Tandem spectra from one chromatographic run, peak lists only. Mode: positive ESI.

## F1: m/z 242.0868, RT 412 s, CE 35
224.045[100]; 232.916[48]; 185.067[44]; 210.026[44]; 224.875[42]; 214.200[30]; 155.016[30]; 156.084[22]; 156.962[18]; 196.149[17]; 226.049[16]; 227.059[14]; 102.067[14]; 135.114[13]

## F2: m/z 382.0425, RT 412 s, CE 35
313.983[100]; 293.981[21]; 313.170[17]; 364.024[7]; 292.096[4]; 321.851[3]; 311.999[2]

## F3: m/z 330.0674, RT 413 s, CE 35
240.039[100]; 136.133[93]; 312.057[15]; 284.151[14]; 304.325[12]; 260.961[11]; 229.058[9]; 214.082[8]; 287.162[8]; 268.934[7]; 265.946[7]; 202.122[7]; 258.154[7]; 302.267[6]

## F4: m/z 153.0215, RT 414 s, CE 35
65.021[100]; 89.044[66]; 134.963[23]; 107.054[5]

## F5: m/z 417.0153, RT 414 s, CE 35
398.180[100]; 283.177[61]; 399.209[54]; 301.186[48]; 244.175[27]; 329.111[20]; 288.205[18]; 216.108[17]; 271.283[15]; 175.203[11]; 319.213[11]; 384.924[11]; 198.215[11]; 380.338[9]

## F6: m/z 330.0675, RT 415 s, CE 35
136.025[100]; 239.962[42]; 311.988[19]; 202.180[17]; 316.379[15]; 231.973[12]; 167.828[11]; 283.174[10]; 200.848[8]; 286.128[8]; 254.895[8]; 169.902[7]; 197.170[7]; 150.970[6]

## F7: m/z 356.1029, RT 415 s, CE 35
178.044[100]; 179.099[18]; 160.065[6]; 194.198[4]; 267.109[3]; 265.032[2]

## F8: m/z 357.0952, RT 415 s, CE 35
178.033[100]; 180.129[85]; 339.070[17]; 179.199[14]; 160.174[13]; 194.136[11]; 338.145[6]; 176.055[4]; 292.946[4]; 269.120[3]; 161.154[3]; 311.870[3]; 286.991[3]; 148.114[3]

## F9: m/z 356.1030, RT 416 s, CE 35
178.085[100]; 179.037[90]; 160.107[15]; 176.063[13]; 194.146[13]; 118.159[9]; 338.217[5]; 268.090[3]; 161.057[2]

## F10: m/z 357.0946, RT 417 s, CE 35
180.045[100]; 178.013[85]; 338.977[36]; 160.124[19]; 176.201[17]; 268.982[12]; 161.030[12]; 293.034[8]; 195.079[8]; 177.102[6]; 267.124[5]; 149.052[4]; 162.194[4]; 276.190[3]

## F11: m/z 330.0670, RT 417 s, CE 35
240.080[100]; 136.126[98]; 201.934[13]; 250.076[10]; 284.195[8]; 214.077[8]; 195.181[7]; 306.255[5]; 268.951[5]; 210.197[5]; 198.121[4]; 229.117[4]; 265.147[3]; 285.094[3]

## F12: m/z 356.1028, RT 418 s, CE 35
178.028[100]; 179.075[81]; 160.105[35]; 176.139[26]; 194.140[24]; 118.125[12]; 267.955[9]; 338.193[8]; 320.168[5]; 267.151[4]; 132.130[3]; 238.762[3]

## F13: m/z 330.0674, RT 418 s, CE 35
240.001[100]; 136.081[47]; 311.964[14]; 269.788[6]; 249.895[5]; 308.989[4]; 302.026[4]; 232.049[4]; 233.938[3]; 168.065[3]; 285.989[3]; 238.123[3]; 229.196[3]; 243.300[3]

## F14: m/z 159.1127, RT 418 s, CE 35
140.971[100]; 115.007[87]; 129.027[63]; 114.022[56]; 112.940[48]; 117.121[29]; 136.085[16]; 146.969[4]

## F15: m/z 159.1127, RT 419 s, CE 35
141.088[100]; 130.835[41]; 129.079[24]; 113.150[21]; 117.089[19]; 144.130[15]; 149.053[14]; 96.943[12]; 57.988[9]; 133.083[8]; 119.116[7]

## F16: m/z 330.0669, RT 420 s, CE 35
239.929[100]; 136.149[18]; 311.855[8]; 285.993[5]; 320.894[4]; 232.080[4]; 265.934[3]; 249.992[3]; 269.848[2]; 284.904[2]; 187.237[2]; 268.054[2]; 301.982[2]

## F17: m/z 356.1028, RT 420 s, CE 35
268.069[100]; 194.191[69]; 160.121[59]; 176.125[52]; 338.169[39]; 267.034[25]; 340.082[10]; 285.950[10]; 117.015[10]; 284.960[6]; 178.145[5]; 292.079[5]; 311.084[5]; 310.171[5]

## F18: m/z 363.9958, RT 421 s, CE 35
319.989[100]; 273.979[50]; 303.972[27]; 346.106[21]; 152.086[15]; 255.977[12]; 301.926[9]; 347.208[8]; 334.027[8]; 229.992[7]; 345.379[6]; 315.878[6]; 329.119[5]; 211.999[5]

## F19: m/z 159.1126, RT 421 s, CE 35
141.051[100]; 114.967[52]; 131.054[39]; 97.016[24]; 113.107[23]; 116.993[10]; 129.003[8]; 127.131[7]; 76.960[6]; 81.115[5]; 143.072[4]; 98.921[3]; 101.082[2]; 132.081[2]

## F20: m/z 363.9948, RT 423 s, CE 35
320.025[100]; 274.051[54]; 304.022[43]; 346.038[30]; 152.144[14]; 301.866[14]; 230.048[11]; 319.283[10]; 334.007[10]; 256.023[9]; 257.883[7]; 345.221[7]; 316.038[7]; 306.050[6]

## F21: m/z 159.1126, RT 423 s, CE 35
141.019[100]; 115.021[29]; 131.136[14]; 117.121[10]; 97.020[10]; 113.019[9]; 116.125[5]; 127.169[4]; 85.016[3]; 123.094[2]; 101.103[2]

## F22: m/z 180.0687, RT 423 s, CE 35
88.071[100]; 162.018[10]; 90.108[3]

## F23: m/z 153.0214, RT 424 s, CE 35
65.054[100]; 89.013[67]; 135.056[26]; 107.128[5]

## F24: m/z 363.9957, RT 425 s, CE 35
319.895[100]; 273.968[45]; 303.966[30]; 346.081[18]; 152.113[15]; 255.958[9]; 230.051[9]; 257.868[7]; 301.964[7]; 333.961[7]; 316.064[7]; 317.955[5]; 212.035[5]; 347.048[5]

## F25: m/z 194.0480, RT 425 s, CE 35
175.933[100]; 113.958[42]; 153.058[9]; 148.033[8]; 179.176[7]; 166.061[7]; 150.063[4]; 149.084[3]; 90.116[3]; 176.917[3]

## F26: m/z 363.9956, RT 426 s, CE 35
319.958[100]; 274.026[35]; 303.938[33]; 346.027[19]; 152.072[16]; 302.016[12]; 255.951[8]; 229.998[8]; 315.841[8]; 333.851[7]; 257.948[7]; 345.251[6]; 318.092[5]; 239.840[3]

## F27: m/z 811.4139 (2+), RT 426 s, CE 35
737.201[100]; 736.342[95]; 680.101[79]; 788.130[32]; 1164.534[25]; 681.022[20]; 1165.492[17]; 801.705[15]; 722.625[15]; 665.864[14]; 1065.431[11]; 1221.524[10]; 793.110[10]; 666.627[8]

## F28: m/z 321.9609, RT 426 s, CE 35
277.922[100]

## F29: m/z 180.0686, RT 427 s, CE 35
88.069[100]; 162.063[8]; 90.106[2]

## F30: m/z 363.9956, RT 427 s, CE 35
319.962[100]; 273.951[52]; 345.988[48]; 303.868[29]; 152.152[18]; 301.864[18]; 246.821[8]; 230.051[7]; 255.859[7]; 318.046[6]; 186.015[6]; 272.019[6]; 231.124[6]; 315.809[6]

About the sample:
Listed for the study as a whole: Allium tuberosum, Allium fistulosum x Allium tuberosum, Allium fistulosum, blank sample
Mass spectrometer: LTQ-FT (Thermo Fisher Scientific)
This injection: organism: Allium fistulosum; tissue: leaf; cultivar: Nissatonegi
Study: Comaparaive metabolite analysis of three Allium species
